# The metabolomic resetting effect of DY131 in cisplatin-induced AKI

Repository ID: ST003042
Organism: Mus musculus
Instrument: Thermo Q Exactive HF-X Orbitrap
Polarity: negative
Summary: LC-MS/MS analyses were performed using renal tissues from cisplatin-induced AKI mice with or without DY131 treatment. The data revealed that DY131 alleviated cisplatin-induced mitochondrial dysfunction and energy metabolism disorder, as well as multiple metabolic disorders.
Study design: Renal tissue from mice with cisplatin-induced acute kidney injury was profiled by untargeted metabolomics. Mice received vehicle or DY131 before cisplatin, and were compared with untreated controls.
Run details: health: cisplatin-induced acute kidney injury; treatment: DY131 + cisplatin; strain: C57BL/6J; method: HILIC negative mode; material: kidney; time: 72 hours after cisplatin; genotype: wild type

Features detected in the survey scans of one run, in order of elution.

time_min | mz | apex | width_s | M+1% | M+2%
0.11 | 128.900 | 2.1e4 | 11 | - | -
0.11 | 340.202 | 1.7e4 | 7 | - | -
0.22 | 282.251 | 1.6e4 | 6 | - | -
0.23 | 142.050 | 4.7e4 | 10 | - | -
0.23 | 169.086 | 2.3e4 | 6 | - | -
0.25 | 183.004 | 2.5e4 | 17 | - | -
0.25 | 140.045 | 2.4e4 | 6 | - | -
0.25 | 328.184 | 2.1e4 | 6 | - | -
0.25 | 222.113 | 1.4e4 | 6 | - | -
0.28 | 87.007 | 1.2e5 | 8 | - | -
0.28 | 294.179 | 2.2e4 | 9 | - | -
0.30 | 150.022 | 2.4e4 | 6 | - | -
0.31 | 92.024 | 2.2e4 | 10 | - | -
0.31 | 170.056 | 1.7e4 | 12 | - | -
0.34 | 135.030 | 7.1e4 | 13 | - | -
0.36 | 338.963 | 1.7e4 | 4 | - | -
0.48 | 125.928 | 1.4e5 | 8 | - | -
0.50 | 73.028 | 2.3e5 | 8 | - | -
0.51 | 192.980 | 2.3e5 | 5 | - | -
0.51 | 794.622 | 2.2e5 | 4 | - | -
0.54 | 196.975 | 1.6e5 | 5 | - | -
0.54 | 115.920 | 1.3e5 | 4 | - | -
0.57 | 82.953 | 2.4e5 | 4 | - | -
0.57 | 99.019 | 2.2e5 | 3 | - | -
0.68 | 790.534 | 2.6e5 | 4 | - | -
0.69 | 112.050 | 2.4e5 | 8 | - | -
0.71 | 134.046 | 2.6e5 | 40 | - | -
0.74 | 399.274 | 2.0e5 | 9 | - | -
0.74 | 138.969 | 1.5e5 | 92 | - | -
0.75 | 179.037 | 1.5e5 | 17 | - | -
0.78 | 160.948 | 2.3e5 | 4 | - | -
0.78 | 166.993 | 2.1e5 | 13 | - | -
0.78 | 139.937 | 1.9e5 | 16 | - | -
0.80 | 85.003 | 2.2e5 | 29 | - | -
0.80 | 80.964 | 9.2e4 | 9 | - | -
0.81 | 163.017 | 1.3e5 | 8 | - | -
0.83 | 126.935 | 2.5e5 | 4 | - | -
0.83 | 188.019 | 1.7e5 | 4 | - | -
0.84 | 175.017 | 2.6e5 | 5 | - | -
0.84 | 264.000 | 1.9e5 | 5 | - | -
0.84 | 116.034 | 1.0e5 | 26 | - | -
0.84 | 481.100 | 1.0e5 | 6 | - | -
0.86 | 225.007 | 1.3e5 | 4 | - | -
0.87 | 204.050 | 2.0e5 | 7 | - | -
0.87 | 172.024 | 1.7e5 | 7 | - | -
0.87 | 142.014 | 8.4e4 | 5 | - | -
0.87 | 102.018 | 6.1e4 | 10 | - | -
0.87 | 221.081 | 5.6e4 | 5 | - | -
0.87 | 76.969 | 3.5e4 | 8 | - | -
0.89 | 348.964 | 1.1e5 | 11 | - | -
0.89 | 161.045 | 1.1e5 | 21 | - | -
0.89 | 241.011 | 7.3e4 | 4 | - | -
0.89 | 870.614 | 6.1e4 | 8 | - | -
0.89 | 179.996 | 5.8e4 | 6 | - | -
0.90 | 233.029 | 2.8e5 | 5 | - | -
0.90 | 124.003 | 2.1e5 | 5 | - | -
0.90 | 736.521 | 1.8e5 | 4 | - | -
0.90 | 350.965 | 1.4e5 | 11 | - | -
0.90 | 169.123 | 1.4e5 | 6 | - | -
0.90 | 430.242 | 1.0e5 | 4 | - | -
0.90 | 355.967 | 9.3e4 | 6 | - | -
0.90 | 373.295 | 7.2e4 | 11 | - | -
0.90 | 353.965 | 7.0e4 | 8 | - | -
0.90 | 193.008 | 3.6e4 | 7 | - | -
0.90 | 218.030 | 3.3e4 | 4 | - | -
0.92 | 136.942 | 2.0e5 | 15 | - | -
0.92 | 347.962 | 1.9e5 | 16 | - | -
0.92 | 73.028 | 1.6e5 | 63 | - | -
0.92 | 192.102 | 1.1e5 | 5 | - | -
0.92 | 217.002 | 9.8e4 | 38 | - | -
0.92 | 824.578 | 7.0e4 | 5 | - | -
0.92 | 84.008 | 6.8e4 | 10 | - | -
0.92 | 103.003 | 6.1e4 | 5 | - | -
0.92 | 233.154 | 4.3e4 | 8 | - | -
0.93 | 843.594 | 2.4e5 | 17 | - | -
0.93 | 419.256 | 1.6e5 | 5 | - | -
0.93 | 127.014 | 4.9e4 | 8 | - | -
0.95 | 384.257 | 1.1e5 | 7 | - | -
0.95 | 211.047 | 5.2e4 | 5 | - | -
0.96 | 391.225 | 2.6e5 | 5 | - | -
0.96 | 167.001 | 2.4e5 | 5 | - | -
0.96 | 109.051 | 1.6e5 | 12 | - | -
0.96 | 100.003 | 7.5e4 | 9 | - | -
0.96 | 234.080 | 6.6e4 | 6 | - | -
0.98 | 209.001 | 1.8e5 | 8 | - | -
0.98 | 382.241 | 1.1e5 | 4 | - | -
0.98 | 299.107 | 9.6e4 | 3 | - | -
0.98 | 194.012 | 8.9e4 | 6 | - | -
0.98 | 346.169 | 5.6e4 | 4 | - | -
0.99 | 279.047 | 2.6e5 | 4 | - | -
0.99 | 163.039 | 1.6e5 | 6 | - | -
0.99 | 174.011 | 7.0e4 | 9 | - | -
1.01 | 795.515 | 2.6e5 | 4 | 56 | -
1.01 | 799.546 | 2.1e5 | 4 | - | -
1.01 | 845.610 | 1.5e5 | 20 | - | -
1.01 | 154.036 | 1.4e5 | 4 | - | -
1.01 | 158.008 | 1.3e5 | 14 | - | -
1.01 | 236.105 | 1.3e5 | 4 | - | -
1.01 | 787.511 | 8.2e4 | 15 | - | -
1.01 | 312.171 | 7.3e4 | 29 | - | -
1.01 | 178.050 | 6.0e4 | 9 | - | -
1.01 | 913.576 | 5.2e4 | 4 | - | -
1.01 | 187.097 | 3.4e4 | 8 | - | -
1.02 | 269.212 | 2.5e5 | 4 | - | -
1.02 | 220.064 | 2.4e5 | 4 | - | -
1.02 | 742.539 | 1.3e5 | 11 | - | -
1.02 | 736.492 | 1.3e5 | 9 | - | -
1.02 | 360.148 | 1.0e5 | 5 | - | -
1.02 | 802.596 | 8.0e4 | 16 | - | -
1.02 | 167.118 | 4.6e4 | 4 | - | -
1.02 | 201.025 | 3.7e4 | 14 | - | -
1.04 | 271.227 | 2.5e5 | 6 | - | -
1.04 | 267.196 | 1.5e5 | 5 | - | -
1.04 | 228.051 | 1.3e5 | 4 | - | -
1.04 | 313.238 | 5.7e4 | 7 | - | -
1.05 | 874.594 | 2.1e5 | 17 | 73 | -
1.05 | 719.487 | 1.4e5 | 5 | - | -
1.05 | 239.165 | 9.8e4 | 11 | - | -
1.05 | 185.117 | 9.3e4 | 11 | - | -
1.05 | 485.001 | 8.5e4 | 4 | - | -
1.05 | 226.986 | 7.5e4 | 15 | - | -
1.05 | 109.941 | 7.0e4 | 16 | - | -
1.05 | 176.034 | 6.8e4 | 17 | - | -
1.07 | 892.607 | 2.7e5 | 16 | 52 | -
1.07 | 792.578 | 2.0e5 | 13 | 57 | -
1.07 | 890.590 | 1.9e5 | 20 | 50 | -
1.07 | 127.002 | 8.9e4 | 22 | - | -
1.07 | 230.121 | 4.4e4 | 4 | - | -
1.07 | 187.006 | 4.3e4 | 15 | - | -
1.08 | 342.247 | 9.7e4 | 9 | - | -
1.10 | 156.000 | 8.0e4 | 18 | - | -
1.10 | 437.074 | 7.5e4 | 6 | - | -
1.13 | 869.609 | 2.0e5 | 21 | - | -
1.13 | 848.581 | 1.4e5 | 11 | - | -
1.13 | 181.017 | 1.2e5 | 5 | - | -
1.13 | 224.911 | 7.8e4 | 14 | - | -
1.13 | 92.024 | 6.3e4 | 15 | - | -
1.13 | 100.003 | 5.3e4 | 14 | - | -
1.14 | 220.917 | 2.3e5 | 15 | - | -
1.14 | 222.914 | 2.3e5 | 16 | - | -
1.14 | 888.577 | 1.5e5 | 19 | 57 | -
1.14 | 824.581 | 1.3e5 | 19 | 48 | -
1.14 | 154.036 | 6.4e4 | 12 | - | -
1.14 | 218.049 | 5.5e4 | 12 | - | -
1.14 | 159.065 | 5.2e4 | 8 | - | -
1.16 | 112.050 | 2.2e5 | 18 | - | -
1.16 | 156.990 | 8.0e4 | 16 | - | -
1.16 | 221.081 | 7.0e4 | 10 | - | -
1.17 | 166.993 | 1.4e5 | 113 | - | -
1.17 | 86.024 | 1.3e5 | 120 | - | -
1.17 | 158.060 | 5.2e4 | 8 | - | -
1.19 | 826.594 | 1.4e5 | 89 | - | -
1.19 | 130.022 | 8.3e4 | 14 | - | -
1.19 | 169.086 | 3.8e4 | 8 | - | -
1.20 | 320.081 | 8.9e4 | 17 | - | -
1.20 | 225.149 | 3.7e4 | 14 | - | -
1.22 | 247.003 | 1.2e5 | 6 | - | -
1.22 | 179.055 | 1.1e5 | 7 | - | -
1.22 | 144.029 | 5.9e4 | 6 | - | -
1.22 | 980.585 | 4.8e4 | 5 | - | -
1.22 | 994.564 | 3.6e4 | 5 | 87 | -
1.23 | 161.008 | 2.5e5 | 13 | - | -
1.23 | 174.016 | 1.2e5 | 7 | - | -
1.23 | 202.050 | 5.8e4 | 13 | - | -
1.23 | 133.001 | 3.3e4 | 14 | - | -
1.25 | 451.089 | 1.6e5 | 7 | - | -
1.25 | 827.599 | 7.3e4 | 15 | - | -
1.25 | 90.027 | 6.4e4 | 9 | - | -
1.25 | 253.028 | 5.4e4 | 7 | - | -
1.26 | 867.592 | 1.9e5 | 69 | - | -
1.26 | 187.133 | 3.7e4 | 6 | - | -
1.28 | 151.050 | 2.1e5 | 5 | - | -
1.28 | 211.071 | 1.5e5 | 5 | - | -
1.28 | 202.995 | 1.1e5 | 14 | - | -
1.28 | 213.149 | 7.2e4 | 9 | - | -
1.28 | 127.039 | 6.7e4 | 13 | - | -
1.28 | 215.165 | 4.8e4 | 6 | - | -
1.28 | 331.060 | 4.2e4 | 7 | - | -
1.28 | 450.094 | 4.0e4 | 7 | - | -
1.30 | 237.061 | 1.9e5 | 10 | - | -
1.30 | 374.982 | 8.5e4 | 4 | - | -
1.30 | 482.988 | 6.8e4 | 4 | - | -
1.30 | 160.039 | 4.4e4 | 5 | - | -
1.31 | 308.970 | 1.3e5 | 8 | - | -
1.31 | 71.013 | 1.1e5 | 33 | - | -
1.31 | 310.967 | 1.1e5 | 9 | - | -
1.31 | 213.016 | 6.2e4 | 6 | - | -
1.36 | 346.944 | 1.7e5 | 8 | - | -
1.36 | 344.946 | 1.6e5 | 7 | - | -
1.36 | 245.029 | 8.1e4 | 5 | - | -
1.36 | 838.560 | 6.6e4 | 10 | - | -
1.37 | 920.611 | 9.2e4 | 5 | - | -
1.37 | 239.078 | 5.5e4 | 12 | - | -
1.39 | 192.033 | 2.2e5 | 9 | - | -
1.39 | 424.990 | 1.1e5 | 4 | - | -
1.39 | 96.959 | 1.1e5 | 29 | - | -
1.39 | 223.047 | 9.5e4 | 5 | - | -
1.39 | 179.996 | 8.6e4 | 38 | - | -
1.39 | 289.067 | 8.4e4 | 8 | - | -
1.39 | 156.000 | 5.8e4 | 33 | - | -
